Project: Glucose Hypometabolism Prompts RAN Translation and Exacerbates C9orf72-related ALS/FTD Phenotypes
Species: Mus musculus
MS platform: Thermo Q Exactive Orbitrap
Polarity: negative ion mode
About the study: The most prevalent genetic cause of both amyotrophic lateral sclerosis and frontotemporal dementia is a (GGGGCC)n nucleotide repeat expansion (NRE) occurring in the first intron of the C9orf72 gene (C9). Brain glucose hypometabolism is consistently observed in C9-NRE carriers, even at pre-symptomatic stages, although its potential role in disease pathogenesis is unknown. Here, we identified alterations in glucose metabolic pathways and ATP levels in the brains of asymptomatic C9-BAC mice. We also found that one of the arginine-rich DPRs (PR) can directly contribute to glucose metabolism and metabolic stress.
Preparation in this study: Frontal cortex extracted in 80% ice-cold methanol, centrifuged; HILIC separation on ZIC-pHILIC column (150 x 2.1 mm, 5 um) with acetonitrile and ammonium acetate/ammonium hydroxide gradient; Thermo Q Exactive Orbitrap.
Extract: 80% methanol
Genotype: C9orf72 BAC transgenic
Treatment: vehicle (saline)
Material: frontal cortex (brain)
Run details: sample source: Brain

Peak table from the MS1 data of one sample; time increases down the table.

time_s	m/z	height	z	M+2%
20	122.025	1.6e5	-	-
26	135.031	3.9e4	-	-
26	125.900	2.0e4	-	-
30	122.025	1.7e5	-	-
35	125.900	1.9e4	-	-
39	135.031	3.4e4	-	-
42	105.019	8.3e4	-	-
48	125.900	2.2e4	-	-
50	105.019	8.2e4	-	-
53	135.031	3.3e4	-	-
56	125.900	2.1e4	-	-
61	119.030	2.1e4	-	-
66	125.900	2.5e4	-	-
68	105.019	8.5e4	-	-
70	119.030	2.0e4	-	-
71	125.900	2.2e4	-	-
79	105.019	7.9e4	-	-
81	125.900	2.8e4	-	-
86	119.030	2.0e4	-	-
90	105.019	8.3e4	-	-
97	127.004	4.7e4	-	-
97	119.030	2.7e4	-	-
97	128.030	2.1e4	-	-
98	125.900	2.6e4	-	-
100	135.031	4.2e4	-	-
108	105.019	7.9e4	-	-
115	313.078	3.7e4	-	-
116	434.266	8.8e4	1	-
116	374.245	6.2e4	1	-
116	376.969	3.2e4	-	-
116	125.900	2.8e4	-	-
116	119.001	1.6e4	-	-
119	298.943	1.6e4	-	-
120	119.030	2.4e4	-	-
120	128.030	2.0e4	-	-
122	282.948	2.1e4	-	-
123	239.060	7.8e4	-	-
123	369.980	1.9e4	-	-
124	291.070	4.4e4	-	-
124	223.028	1.8e4	-	-
128	125.900	2.5e4	-	-
130	239.129	6.5e4	-	-
130	146.987	4.5e4	-	-
131	233.046	7.9e4	-	-
131	165.041	6.3e4	-	-
131	225.062	3.5e4	-	-
131	128.030	2.3e4	-	-
132	128.040	3.3e4	-	-
132	236.096	1.9e4	-	-
132	309.192	1.6e4	-	-
134	196.983	1.5e4	-	-
135	105.019	8.6e4	-	-
135	166.018	3.0e4	-	-
136	293.176	2.7e4	-	-
143	255.010	2.6e4	-	-
145	187.134	2.0e4	-	-
147	162.982	1.3e5	-	-
147	118.992	4.3e4	-	-
147	125.900	3.4e4	-	-
149	215.129	1.6e4	-	-
150	229.144	2.1e4	-	-
151	158.127	3.7e4	-	-
153	173.118	6.3e4	-	-
153	144.045	3.1e4	-	-
154	105.960	1.0e5	-	-
154	148.061	3.4e4	-	-
157	119.030	2.9e4	-	-
158	128.040	3.3e4	-	-
158	128.042	1.9e4	-	-
161	201.113	2.6e4	-	-
161	177.092	1.7e4	-	-
162	122.061	2.2e4	-	-
162	141.023	1.6e4	-	-
164	141.012	1.6e4	-	-
166	187.007	3.4e4	-	-
168	159.102	7.8e4	-	-
168	277.122	4.4e4	-	-
168	125.900	3.1e4	-	-
168	149.001	2.8e4	-	-
169	239.032	1.6e5	-	-
169	213.026	3.5e4	-	-
172	119.040	2.7e4	-	-
172	128.042	2.0e4	-	-
173	303.138	5.0e4	-	-
173	125.900	3.3e4	-	-
173	185.118	2.7e4	-	-
173	277.155	2.5e4	-	-
173	119.030	2.4e4	-	-
173	128.030	2.2e4	-	-
173	374.175	1.8e4	-	-
173	168.103	1.7e4	-	-
175	242.176	3.4e4	-	-
175	144.992	3.2e4	-	-
175	243.171	2.8e4	-	-
176	321.095	1.2e5	-	-
176	171.103	1.2e5	1	-
176	129.092	1.0e5	-	-
176	267.949	5.2e4	-	-
176	189.113	2.2e4	-	-
177	145.087	7.8e4	-	-
177	148.040	3.3e4	-	-
177	241.073	2.3e4	-	-
177	188.039	2.2e4	-	-
179	135.031	3.4e4	-	-
180	141.011	2.1e4	-	-
181	185.028	1.1e5	1	-
184	199.061	4.3e4	-	-
184	305.023	1.8e4	-	-
186	125.900	2.7e4	-	-
186	229.155	2.3e4	-	-
186	119.001	1.6e4	-	-
187	155.071	5.1e4	-	-
187	207.012	3.7e4	-	-
187	141.012	1.7e4	-	-
188	112.953	8.0e4	-	-
188	113.016	7.0e4	-	-
190	362.960	1.9e4	-	-
191	174.992	6.8e4	-	-
191	211.010	5.3e4	-	-
191	119.039	3.6e4	-	-
191	128.040	2.5e4	-	-
191	119.069	2.3e4	-	-
191	160.907	1.6e4	-	-
192	429.050	1.7e4	-	-
194	112.998	1.4e5	-	-
194	165.055	3.7e4	-	-
194	235.170	1.9e4	-	-
195	113.016	1.5e5	-	-
195	213.964	5.1e4	-	-
195	210.963	3.2e4	-	-
195	101.002	2.4e4	-	-
196	122.022	5.4e4	-	-
196	127.004	5.3e4	-	-
196	356.103	3.2e4	-	-
197	182.046	1.7e5	1	-
197	201.918	3.2e4	-	-
197	234.981	2.4e4	-	-
197	199.097	2.2e4	-	-
199	197.963	5.5e4	-	-
199	285.032	4.5e4	-	-
199	125.900	3.6e4	-	-
200	172.991	1.0e5	-	-
200	152.978	8.0e4	-	-
201	271.057	4.1e4	-	-
201	170.944	2.5e4	-	-
204	112.992	2.0e5	-	-
204	112.976	5.7e4	-	-
204	112.974	5.3e4	-	-
204	113.004	3.8e4	-	-
204	152.046	2.3e4	-	-
204	80.012	2.1e4	-	-
205	112.969	5.7e4	-	-
205	112.858	3.2e4	-	-
205	118.969	3.2e4	-	-
205	113.055	2.5e4	-	-
205	110.036	2.1e4	-	-
206	354.105	5.9e4	-	-
206	286.974	2.1e4	-	-
207	181.062	8.1e4	-	-
207	113.015	7.8e4	-	-
207	287.002	6.3e4	-	-
207	135.031	2.9e4	-	-
207	134.894	2.3e4	-	-
207	180.066	1.7e4	-	-
209	132.868	2.6e4	-	-
209	142.014	2.4e4	-	-
209	355.076	1.6e4	-	-
210	116.907	1.9e5	-	-
210	164.891	4.1e4	-	-
210	141.011	1.7e4	-	-
210	137.996	1.6e4	-	-
211	118.904	2.0e5	-	-
211	160.897	9.2e4	-	-
211	120.901	6.5e4	-	-
211	222.897	3.5e4	-	-
213	162.894	1.0e5	-	-
213	224.894	2.9e4	-	-
213	141.022	1.7e4	-	-
214	301.104	9.6e4	1	-
214	149.060	1.7e4	-	-
214	213.186	1.6e4	-	-
215	241.083	1.2e5	1	-
215	277.059	3.1e4	-	-
215	199.007	2.2e4	-	-
215	266.089	1.6e4	-	-
215	248.057	1.6e4	-	-
216	215.993	5.7e4	-	-
216	304.078	2.3e4	-	-
219	125.900	3.4e4	-	-
219	140.046	2.0e4	-	-
222	128.040	2.3e4	-	-
225	112.953	3.7e4	-	-
225	148.040	1.7e4	-	-
226	205.035	1.4e5	1	-
227	113.036	5.9e4	-	-
229	128.039	3.0e4	-	-
229	119.040	2.5e4	-	-
229	119.030	2.3e4	-	-
230	171.012	1.5e4	-	-
234	135.031	3.7e4	-	-
